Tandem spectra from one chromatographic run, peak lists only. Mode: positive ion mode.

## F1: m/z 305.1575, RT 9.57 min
305.159 : 999; 163.155 : 111
105.074 : 107; 165.180 : 107
209.149 : 107; 156.889 : 97
243.212 : 97; 107.087 : 94
145.101 : 94; 284.796 : 94
303.131 : 94; 131.087 : 88
244.216 : 88; 137.129 : 84
123.113 : 82; 303.107 : 82
303.180 : 82; 61.939 : 80
124.964 : 80; 109.101 : 76

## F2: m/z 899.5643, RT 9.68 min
899.566 : 999; 229.123 : 143
295.126 : 105; 297.184 : 89
273.185 : 85; 897.550 : 85
397.243 : 78; 226.950 : 72
897.601 : 72; 401.943 : 71
179.073 : 67; 532.305 : 66
649.286 : 63; 173.094 : 58
445.242 : 58; 692.835 : 58
120.989 : 55; 319.188 : 55
395.173 : 55; 866.601 : 55
341.246 : 53; 445.167 : 52
252.106 : 51; 716.477 : 51
199.155 : 50; 470.252 : 50
240.192 : 50; 591.365 : 50

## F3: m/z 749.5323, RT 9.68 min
749.534 : 999; 747.525 : 183
245.148 : 155; 343.227 : 144
305.113 : 134; 549.391 : 130
243.939 : 118; 261.200 : 107
329.211 : 107; 433.302 : 104
149.093 : 102; 199.136 : 102
297.187 : 100; 490.319 : 100
709.385 : 100; 152.087 : 98
622.045 : 98; 465.336 : 95
746.852 : 95; 295.197 : 91
533.337 : 91; 652.063 : 91
260.169 : 90; 304.147 : 90
175.077 : 88; 315.172 : 88
233.150 : 86; 287.168 : 86

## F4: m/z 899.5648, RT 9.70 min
899.563 : 999; 363.188 : 195
897.537 : 131; 463.243 : 105
385.241 : 88; 105.068 : 87
881.547 : 78; 477.260 : 68
895.523 : 67; 493.317 : 65
202.127 : 62; 531.308 : 62
128.109 : 60; 282.172 : 60
447.256 : 59; 513.292 : 58
613.354 : 58; 465.345 : 56
301.208 : 55; 895.574 : 55
143.084 : 54; 460.237 : 54
342.214 : 53; 393.237 : 53
532.308 : 53; 241.100 : 52
242.933 : 52; 295.133 : 52

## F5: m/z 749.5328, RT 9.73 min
749.529 : 999; 747.518 : 169
617.442 : 111; 243.132 : 104
746.853 : 74; 245.154 : 72
380.269 : 72; 731.519 : 69
747.850 : 69; 229.114 : 66
314.218 : 64; 710.397 : 58
397.266 : 56; 413.263 : 55
732.511 : 55; 311.199 : 53
427.291 : 53; 381.269 : 52
328.200 : 51; 261.184 : 50
465.337 : 50; 589.424 : 50
611.422 : 49; 357.243 : 48
683.428 : 47; 260.171 : 46
431.263 : 46; 709.386 : 46

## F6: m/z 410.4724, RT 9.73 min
410.470 : 999; 241.158 : 94
101.042 : 92; 291.144 : 92
371.261 : 92; 408.184 : 92
342.224 : 90; 211.236 : 85
329.248 : 83; 372.167 : 83
343.127 : 79; 371.177 : 79
279.190 : 78; 341.235 : 78
238.191 : 76; 376.024 : 76
161.137 : 74; 184.896 : 74
392.348 : 72; 188.032 : 71
407.163 : 71; 167.103 : 69
345.084 : 69; 390.380 : 69
408.312 : 67; 145.100 : 65
240.272 : 65; 364.238 : 65

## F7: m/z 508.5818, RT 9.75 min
508.578 : 999; 506.342 : 82
373.209 : 50; 284.325 : 48
147.116 : 45; 171.065 : 45
373.276 : 44; 347.769 : 44
279.280 : 43; 505.368 : 42
183.111 : 41; 257.105 : 41
444.720 : 41; 158.965 : 39
173.080 : 39; 197.073 : 39
226.953 : 39; 113.989 : 37
153.085 : 37; 505.469 : 37
506.289 : 37; 256.292 : 36
257.293 : 36; 429.293 : 36
465.270 : 36; 434.206 : 35
449.328 : 35; 155.074 : 34

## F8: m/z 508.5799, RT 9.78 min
508.581 : 999; 499.346 : 70
506.588 : 66; 141.127 : 55
373.727 : 55; 380.281 : 55
173.084 : 54; 256.298 : 54
142.060 : 51; 121.072 : 50
155.143 : 50; 199.079 : 49
242.276 : 49; 256.273 : 49
505.533 : 49; 184.104 : 48
317.199 : 48; 123.080 : 46
153.090 : 46; 225.173 : 46
422.873 : 46; 160.121 : 45
282.312 : 45; 505.332 : 44
270.310 : 42; 465.340 : 42
133.085 : 41; 426.150 : 41

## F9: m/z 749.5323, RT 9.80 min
749.530 : 999; 746.850 : 158
747.510 : 128; 709.384 : 122
747.054 : 85; 161.062 : 83
257.179 : 80; 549.372 : 76
651.395 : 76; 193.085 : 75
342.221 : 75; 617.438 : 74
455.295 : 73; 313.218 : 71
261.155 : 70; 561.361 : 64
245.154 : 63; 313.186 : 63
177.089 : 61; 747.848 : 61
559.406 : 60; 457.296 : 59
479.338 : 59; 711.377 : 59
717.980 : 59; 345.220 : 58
712.386 : 58; 179.117 : 56

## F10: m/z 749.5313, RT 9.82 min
709.551 : 999; 747.696 : 972
259.228 : 936; 159.002 : 848
263.228 : 758; 745.595 : 713
219.214 : 705; 381.376 : 669
711.562 : 642; 618.590 : 597
745.634 : 597; 747.039 : 589
547.512 : 580; 311.271 : 553
497.941 : 535; 424.392 : 526
363.005 : 517; 365.330 : 517
370.334 : 517; 718.702 : 517
291.299 : 508; 200.181 : 500
527.468 : 500; 546.516 : 500
246.213 : 491; 533.989 : 491
637.496 : 491; 197.179 : 482

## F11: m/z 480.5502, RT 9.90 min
409.361 : 999; 133.168 : 874
280.325 : 811; 215.215 : 796
311.315 : 780; 441.513 : 749
147.190 : 734; 295.357 : 734
419.366 : 734; 277.155 : 718
149.170 : 702; 121.894 : 687
311.368 : 687; 201.156 : 655
122.158 : 640; 395.413 : 609
157.179 : 593; 177.172 : 593
337.363 : 593; 478.735 : 593
159.126 : 577; 396.399 : 562
207.172 : 546; 478.427 : 546

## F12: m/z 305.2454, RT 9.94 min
303.263 : 999; 267.284 : 917
293.324 : 868; 121.158 : 852
209.063 : 852; 241.021 : 852
255.171 : 852; 181.206 : 786
164.903 : 753; 239.026 : 721
289.264 : 721; 161.212 : 704
272.264 : 704; 175.024 : 688
262.025 : 688; 166.143 : 672
262.289 : 672; 302.359 : 655
303.327 : 655; 265.007 : 639
107.136 : 623; 235.167 : 606
237.977 : 606; 153.199 : 573
301.286 : 573; 301.315 : 573

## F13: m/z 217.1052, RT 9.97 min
215.230 : 999; 204.939 : 311
193.117 : 281; 116.134 : 269
131.147 : 257; 215.198 : 251
215.257 : 239

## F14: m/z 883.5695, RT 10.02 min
495.543 : 999; 413.468 : 310
496.547 : 309; 414.472 : 91
497.549 : 52; 494.809 : 41
301.291 : 32; 415.470 : 18
447.464 : 17; 881.982 : 16
227.060 : 13; 334.395 : 10

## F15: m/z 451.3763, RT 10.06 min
413.468 : 999; 414.473 : 144
448.491 : 63; 120.113 : 50
449.419 : 49; 381.460 : 46
413.331 : 45; 161.166 : 38
409.414 : 38; 116.151 : 36
203.200 : 35; 189.854 : 34
433.371 : 34; 407.459 : 33
118.151 : 32; 187.991 : 31
298.022 : 31; 418.320 : 31
295.276 : 30; 199.162 : 29
323.362 : 29; 431.504 : 29
449.487 : 29; 410.337 : 28
380.250 : 27; 383.448 : 27
419.448 : 27; 422.066 : 27

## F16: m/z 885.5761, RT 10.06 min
495.542 : 999; 413.468 : 550
496.545 : 459; 494.806 : 415
884.000 : 281; 274.280 : 96
499.568 : 94; 327.386 : 93
414.467 : 92; 492.778 : 90
497.544 : 90; 227.060 : 87
495.813 : 87; 217.230 : 81
327.364 : 78; 363.376 : 78
428.404 : 75; 431.474 : 74
781.917 : 69; 336.323 : 65
549.613 : 65; 781.839 : 65
311.317 : 63; 509.612 : 63
816.927 : 63; 161.143 : 62
217.032 : 60; 637.729 : 60

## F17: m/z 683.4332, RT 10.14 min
613.631 : 999; 236.755 : 648
245.266 : 637; 200.220 : 604
285.237 : 593; 287.332 : 582
403.398 : 571; 291.338 : 560
431.130 : 549; 448.132 : 549
146.176 : 538; 435.533 : 538
501.492 : 538; 505.588 : 527
302.354 : 516; 681.750 : 516
315.319 : 505; 409.398 : 505
525.544 : 505; 568.525 : 505
444.112 : 494; 381.132 : 483
271.271 : 472; 337.317 : 472
351.394 : 472; 267.263 : 461
439.426 : 461; 201.255 : 450

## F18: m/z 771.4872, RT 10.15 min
227.062 : 999; 431.125 : 723
363.100 : 518; 499.142 : 439
769.912 : 379; 498.061 : 361
747.186 : 355; 607.677 : 349
189.172 : 337; 197.237 : 337
349.181 : 337; 742.850 : 331
607.196 : 325; 579.677 : 319
273.314 : 313; 480.780 : 301
633.533 : 301; 677.793 : 301
249.226 : 295; 296.293 : 295
439.927 : 295; 476.555 : 289
490.492 : 289; 591.600 : 289
252.319 : 283; 332.378 : 283
750.885 : 283; 769.871 : 283

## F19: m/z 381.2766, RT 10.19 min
379.463 : 999; 243.047 : 666
166.172 : 654; 195.221 : 642
176.042 : 555; 227.070 : 555
379.387 : 543; 327.308 : 531
288.971 : 518; 361.334 : 518
171.199 : 506; 238.259 : 506
311.129 : 506; 145.085 : 493
159.042 : 481; 335.250 : 469
341.372 : 469; 231.098 : 444
244.064 : 444; 290.968 : 444
176.149 : 432; 312.191 : 432
313.247 : 432; 315.142 : 432

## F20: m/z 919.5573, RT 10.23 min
578.569 : 999; 227.060 : 828
563.534 : 622; 492.492 : 477
506.509 : 469; 535.532 : 469
562.530 : 466; 604.556 : 459
477.493 : 448; 536.502 : 391
622.577 : 384; 476.473 : 381
518.483 : 373; 504.486 : 370
605.572 : 370; 579.569 : 345
491.489 : 299; 519.479 : 299
520.525 : 299; 564.544 : 288
647.146 : 288; 651.595 : 288
901.980 : 288; 623.581 : 281
902.962 : 277; 535.495 : 267
534.524 : 263; 448.443 : 256

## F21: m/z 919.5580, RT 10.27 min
563.540 : 999; 622.584 : 788
491.481 : 784; 564.542 : 749
518.483 : 745; 578.565 : 668
623.580 : 590; 477.499 : 551
506.509 : 534; 651.597 : 457
651.643 : 439; 448.442 : 431
719.695 : 431; 537.519 : 426
591.538 : 414; 915.959 : 414
579.572 : 401; 536.499 : 392
550.509 : 371; 901.993 : 371
519.524 : 353; 492.486 : 336
917.995 : 327; 604.565 : 323
535.498 : 319; 534.521 : 315
520.501 : 310; 531.498 : 306

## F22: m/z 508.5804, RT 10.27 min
508.582 : 999; 443.082 : 582
243.247 : 556; 142.134 : 539
406.189 : 521; 371.354 : 512
148.183 : 504; 144.159 : 478
305.122 : 460; 309.043 : 452
464.704 : 443; 505.758 : 434
411.931 : 417; 477.498 : 408
504.317 : 408; 407.350 : 391
285.947 : 382; 506.571 : 382
440.461 : 374; 505.568 : 365
197.181 : 356; 227.061 : 356
155.140 : 348; 491.687 : 339
506.606 : 339; 250.031 : 330
259.230 : 321; 281.230 : 321

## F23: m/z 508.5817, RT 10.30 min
307.041 : 999; 508.582 : 765
477.506 : 432; 450.020 : 418
227.066 : 390; 210.223 : 368
136.051 : 361; 501.089 : 340
438.440 : 333; 506.550 : 326
266.082 : 319; 351.405 : 319
391.452 : 312; 419.418 : 312
491.674 : 312; 143.125 : 298
505.086 : 298; 119.141 : 290
172.145 : 284; 276.287 : 284
322.370 : 284; 506.707 : 269
490.549 : 262; 505.506 : 262
327.360 : 255; 291.344 : 248
372.402 : 248; 415.976 : 248

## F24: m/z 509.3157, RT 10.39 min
507.573 : 999; 441.515 : 196
307.049 : 155; 227.062 : 154
442.514 : 102; 507.805 : 95
506.807 : 94; 267.275 : 86
439.454 : 86; 477.184 : 86
506.550 : 84; 350.427 : 82
429.322 : 82; 507.681 : 81
477.845 : 79; 306.375 : 74
305.139 : 73; 469.548 : 73
492.795 : 71; 327.361 : 70
123.160 : 66; 451.018 : 66
507.461 : 66

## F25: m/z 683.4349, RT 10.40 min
457.054 : 999; 189.179 : 777
274.939 : 765; 235.220 : 740
664.244 : 728; 364.405 : 703
596.032 : 691; 619.034 : 691
103.127 : 666; 311.715 : 666
397.787 : 666; 263.281 : 654
485.579 : 629; 265.141 : 617
267.242 : 617; 271.933 : 617
369.274 : 617; 406.365 : 617
639.780 : 604; 371.419 : 592
222.236 : 580; 447.503 : 580
241.267 : 567; 443.503 : 567
548.622 : 567; 539.609 : 555
322.338 : 543; 159.044 : 531

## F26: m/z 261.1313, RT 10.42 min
259.239 : 999; 259.214 : 604
227.973 : 410; 147.185 : 373
201.136 : 343; 259.288 : 335

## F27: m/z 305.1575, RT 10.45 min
303.300 : 999; 303.274 : 634
293.147 : 460; 172.199 : 400
285.313 : 391; 247.002 : 382
183.090 : 373; 137.046 : 339

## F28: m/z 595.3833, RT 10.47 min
525.540 : 999; 173.165 : 940
227.060 : 725; 457.066 : 511
447.455 : 503; 189.223 : 459
389.052 : 452; 593.632 : 429
159.041 : 422; 363.097 : 370
431.127 : 370; 590.987 : 370
269.078 : 363; 472.031 : 363
317.211 : 355; 174.170 : 348
232.237 : 348; 324.346 : 348
275.245 : 340; 526.075 : 340
593.853 : 340; 177.191 : 333
321.109 : 333; 592.731 : 333
231.256 : 326; 389.154 : 326
576.634 : 326; 252.985 : 318

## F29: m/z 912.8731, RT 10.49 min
494.802 : 999; 495.808 : 331
227.062 : 137; 431.127 : 78
496.815 : 72; 230.765 : 61
499.139 : 58; 326.400 : 54
402.130 : 54; 861.011 : 53
909.126 : 53; 361.832 : 52
437.440 : 52; 243.038 : 50
351.893 : 49; 437.319 : 49
607.556 : 49; 692.678 : 49
151.153 : 48; 477.490 : 48
600.696 : 48; 185.230 : 46
321.013 : 46; 375.936 : 46
651.606 : 46; 793.737 : 46
371.415 : 45; 439.712 : 45

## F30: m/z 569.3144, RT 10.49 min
227.058 : 999; 363.102 : 973
431.122 : 534; 567.586 : 461
159.039 : 306; 364.109 : 267
437.165 : 237; 295.084 : 228
301.326 : 228; 341.286 : 219
300.297 : 202; 365.107 : 202
453.218 : 198; 521.824 : 185
165.088 : 181; 505.613 : 181
552.597 : 181; 184.978 : 177
549.279 : 177; 567.502 : 177
423.431 : 172; 533.848 : 172
555.666 : 172; 223.124 : 168
274.295 : 168; 499.163 : 164
239.273 : 159; 245.047 : 159

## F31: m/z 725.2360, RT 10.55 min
722.864 : 999; 227.063 : 595
402.425 : 438; 593.088 : 424
721.875 : 424; 314.872 : 418
321.020 : 418; 657.687 : 390
489.560 : 383; 510.225 : 383
665.752 : 383; 708.771 : 376
388.436 : 370; 678.764 : 370
435.381 : 356; 159.049 : 349
685.761 : 349; 136.171 : 342
381.336 : 342; 713.655 : 342
541.594 : 335; 363.329 : 329
583.702 : 329; 307.370 : 322
505.076 : 322; 709.807 : 322
722.644 : 322; 217.228 : 315

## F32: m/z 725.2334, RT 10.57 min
722.851 : 999; 227.055 : 979
685.760 : 939; 418.224 : 739
721.811 : 709; 339.714 : 649
722.648 : 639; 201.229 : 629
710.839 : 609; 717.596 : 569
389.034 : 559; 590.069 : 559
281.977 : 539; 350.390 : 539
535.597 : 539; 659.123 : 539
457.056 : 529; 223.249 : 519
450.865 : 519; 658.254 : 519
702.479 : 509; 205.248 : 500
552.152 : 500; 571.626 : 500
702.199 : 500; 713.613 : 500
119.145 : 489; 722.917 : 489

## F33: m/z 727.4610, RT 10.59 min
725.830 : 999; 725.579 : 884
685.766 : 779; 725.755 : 634
215.199 : 625; 525.094 : 606
621.214 : 606; 714.567 : 606
725.939 : 567; 648.433 : 557
724.347 : 548; 93.026 : 538
344.900 : 538; 725.339 : 538
325.382 : 528; 431.468 : 509
474.517 : 500; 569.657 : 500
492.555 : 490; 446.487 : 480
489.560 : 480; 572.578 : 480
614.198 : 480; 505.575 : 471
720.585 : 471; 265.063 : 461
510.571 : 461; 115.136 : 452

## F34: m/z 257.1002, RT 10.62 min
128.973 : 999; 44.914 : 676
239.273 : 661; 255.295 : 500
189.177 : 485

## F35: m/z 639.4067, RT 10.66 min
227.000 : 999; 569.451 : 863
286.250 : 789; 281.965 : 764
422.873 : 703; 368.163 : 690
283.874 : 678; 608.532 : 666
419.413 : 654; 637.563 : 654
223.150 : 641; 592.475 : 629
123.132 : 604; 130.019 : 604
273.260 : 604; 368.331 : 604
165.050 : 592; 569.006 : 592
220.227 : 579; 619.581 : 579
109.091 : 567; 205.129 : 555
334.071 : 555; 433.031 : 555
441.426 : 555; 637.523 : 555
122.131 : 543; 437.296 : 543

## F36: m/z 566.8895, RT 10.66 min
227.006 : 999; 363.012 : 732
431.016 : 690; 159.002 : 611
295.007 : 593; 396.325 : 257
529.465 : 232; 177.154 : 187
499.004 : 180; 564.502 : 173
365.190 : 170; 307.301 : 166
181.128 : 163; 258.107 : 160
365.034 : 160; 389.374 : 160
553.525 : 160; 184.944 : 156
223.200 : 153; 257.012 : 153
481.381 : 153; 264.328 : 149
373.267 : 149; 495.457 : 149
564.740 : 149; 233.282 : 146
369.397 : 142; 428.973 : 142

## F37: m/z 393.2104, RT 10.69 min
393.209 : 999; 158.964 : 103
391.308 : 66; 226.964 : 61
83.001 : 59; 346.788 : 57
124.922 : 54; 256.966 : 52
359.255 : 48; 391.177 : 48

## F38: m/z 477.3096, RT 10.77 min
256.263 : 999; 477.312 : 769
228.234 : 410; 151.083 : 380
475.490 : 340; 170.159 : 285
337.186 : 270; 257.278 : 245
177.113 : 240; 172.117 : 235
270.314 : 220; 463.249 : 210
337.149 : 205; 107.085 : 200
436.967 : 200; 475.329 : 200
459.287 : 195; 195.098 : 190
270.976 : 190; 335.146 : 190
444.349 : 175

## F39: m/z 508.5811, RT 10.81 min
508.579 : 999; 441.293 : 172
505.328 : 74; 443.309 : 63
425.193 : 58; 462.288 : 57
238.911 : 54; 506.568 : 54
287.789 : 53; 505.403 : 53
265.963 : 51; 505.448 : 51
203.030 : 48; 318.789 : 48
296.247 : 47; 184.883 : 46
506.301 : 46; 409.209 : 45
489.799 : 45; 262.885 : 43
282.307 : 43; 328.045 : 43
423.143 : 43; 302.978 : 40
333.282 : 39; 304.987 : 38
435.203 : 38; 262.849 : 37

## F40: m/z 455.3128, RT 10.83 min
455.313 : 999; 453.295 : 44
122.093 : 33; 315.162 : 33
175.027 : 32; 320.877 : 32
453.190 : 30; 184.900 : 29
264.832 : 29; 390.181 : 29
385.220 : 28; 413.263 : 28
453.241 : 28; 241.169 : 27
317.910 : 27; 384.295 : 27
436.501 : 27; 255.087 : 25
198.222 : 25; 419.750 : 25
453.555 : 25; 210.116 : 24
353.390 : 24; 411.978 : 24
386.127 : 24; 361.340 : 23
216.930 : 22; 399.299 : 21

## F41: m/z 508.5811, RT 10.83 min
508.582 : 999; 506.566 : 101
441.295 : 94; 506.359 : 63
453.797 : 55; 175.114 : 48
133.992 : 47; 251.104 : 46
442.899 : 45; 127.035 : 44
474.306 : 42; 352.807 : 42
480.852 : 42; 492.550 : 42
215.090 : 40; 261.822 : 40
446.807 : 40; 213.123 : 38
200.864 : 38; 442.307 : 38
256.271 : 36; 439.228 : 36
204.027 : 35; 438.245 : 35
174.956 : 34; 481.515 : 34
505.237 : 34; 445.781 : 33

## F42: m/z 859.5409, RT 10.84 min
859.539 : 999; 438.505 : 556
226.951 : 384; 441.297 : 370
442.302 : 249; 494.564 : 245
362.930 : 173; 439.515 : 156
823.807 : 144; 401.943 : 137
495.586 : 137; 581.649 : 127
694.425 : 122; 320.869 : 120
179.140 : 118; 519.344 : 118
787.111 : 118; 798.014 : 114
295.225 : 112; 740.684 : 108
757.439 : 108; 827.919 : 108
745.116 : 106; 379.918 : 103
590.984 : 103; 657.226 : 103
753.506 : 103; 652.868 : 101

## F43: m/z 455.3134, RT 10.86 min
455.314 : 999; 436.473 : 47
184.893 : 43; 428.216 : 34
453.220 : 32; 453.771 : 32
175.011 : 30; 253.880 : 27
453.538 : 26; 223.168 : 25
321.868 : 25; 254.277 : 25
303.142 : 25; 263.189 : 23
145.106 : 23; 165.090 : 23
413.264 : 23; 453.286 : 23
329.179 : 22; 230.243 : 21
352.280 : 21; 453.377 : 20
189.022 : 19; 235.131 : 19
315.152 : 18

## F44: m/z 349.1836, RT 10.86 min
349.185 : 999; 347.250 : 149
347.167 : 115; 347.281 : 66
122.100 : 58; 342.815 : 58
215.005 : 57; 128.107 : 53
214.014 : 51; 281.908 : 51
347.132 : 44

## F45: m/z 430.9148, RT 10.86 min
226.952 : 999; 429.318 : 217
149.023 : 165; 294.936 : 139
415.257 : 120; 227.955 : 101
362.924 : 98; 428.723 : 90
428.235 : 89; 182.893 : 78
289.173 : 78; 293.184 : 70
361.272 : 68; 402.843 : 68
429.259 : 68; 270.282 : 67
87.959 : 65; 158.966 : 65
234.185 : 65; 170.146 : 63
320.865 : 63; 429.226 : 63
295.974 : 62; 365.240 : 62
415.366 : 60; 133.088 : 59
290.294 : 59; 311.305 : 59

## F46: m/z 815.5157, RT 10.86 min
815.515 : 999; 813.046 : 366
226.953 : 261; 813.299 : 156
798.538 : 127; 508.996 : 119
548.842 : 119; 296.875 : 115
613.898 : 115; 812.811 : 115
201.132 : 111; 471.000 : 111
813.521 : 111; 508.659 : 107
545.872 : 107; 562.356 : 107
813.567 : 107; 461.251 : 105
171.103 : 103; 172.106 : 103
813.248 : 103; 555.868 : 101
726.261 : 101; 157.106 : 99
338.920 : 97; 347.099 : 97
439.504 : 97; 367.236 : 95

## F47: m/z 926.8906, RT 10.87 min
494.568 : 999; 495.570 : 563
226.953 : 111; 508.586 : 86
496.572 : 84; 509.583 : 53
196.053 : 41; 247.183 : 41
158.962 : 39; 437.171 : 38
657.070 : 37; 913.055 : 37
367.262 : 36; 407.297 : 36
467.827 : 36; 859.528 : 36
493.494 : 35; 922.862 : 35
470.970 : 35; 227.956 : 34
874.884 : 34; 923.015 : 34
263.163 : 32; 354.904 : 32
175.950 : 32; 257.071 : 30
619.434 : 30; 175.069 : 30

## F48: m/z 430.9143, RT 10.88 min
226.952 : 999; 429.321 : 299
227.951 : 173; 149.022 : 129
158.965 : 129; 415.262 : 118
90.981 : 82; 167.039 : 82
197.989 : 82; 307.202 : 82
363.947 : 79; 311.301 : 74
185.018 : 73; 429.176 : 73
293.220 : 68; 428.401 : 68
429.263 : 68; 362.919 : 66
320.862 : 65; 265.967 : 63
293.186 : 63; 298.853 : 63
415.340 : 61; 390.367 : 60
275.168 : 58; 365.110 : 58
294.951 : 56; 428.320 : 50

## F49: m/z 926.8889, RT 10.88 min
494.564 : 999; 495.567 : 447
496.575 : 141; 226.953 : 110
508.571 : 83; 430.903 : 73
320.865 : 59; 265.956 : 54
438.504 : 51; 651.443 : 51
158.957 : 46; 744.848 : 45
386.028 : 44; 848.835 : 44
451.336 : 41; 513.296 : 41
522.600 : 41; 654.418 : 41
827.562 : 41; 129.986 : 40
362.916 : 40; 566.886 : 40
133.097 : 38; 455.305 : 38
595.767 : 38; 910.061 : 38
400.301 : 37; 723.491 : 37

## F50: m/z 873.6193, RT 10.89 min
438.505 : 999; 455.312 : 822
441.298 : 399; 456.316 : 304
226.947 : 280; 439.505 : 234
593.274 : 183; 871.554 : 183
566.886 : 154; 442.305 : 136
362.923 : 114; 594.283 : 100
741.875 : 97; 437.295 : 91
158.964 : 89; 245.169 : 89
527.342 : 89; 533.342 : 89
265.966 : 87; 442.870 : 84
297.715 : 81; 457.305 : 80
518.839 : 79; 842.295 : 77
226.261 : 74; 702.860 : 73
252.162 : 71; 349.037 : 70

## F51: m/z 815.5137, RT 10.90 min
815.513 : 999; 813.031 : 286
813.292 : 245; 813.070 : 237
798.531 : 225; 812.790 : 194
226.947 : 192; 813.529 : 182
798.034 : 152; 813.800 : 145
811.533 : 143; 265.960 : 136
438.503 : 134; 798.781 : 134
798.270 : 130; 475.308 : 125
512.337 : 110; 811.625 : 107
362.919 : 104; 651.422 : 101
311.210 : 95; 799.792 : 95
812.703 : 95; 547.377 : 94
296.865 : 91; 411.775 : 91
812.528 : 91; 237.162 : 88

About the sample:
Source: Cyanobacteria
MS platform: maXis
Preparation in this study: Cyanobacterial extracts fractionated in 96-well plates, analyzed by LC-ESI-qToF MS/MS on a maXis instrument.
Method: LC-ESI-qToF MS/MS, maXis
Title: Cyanobacteria
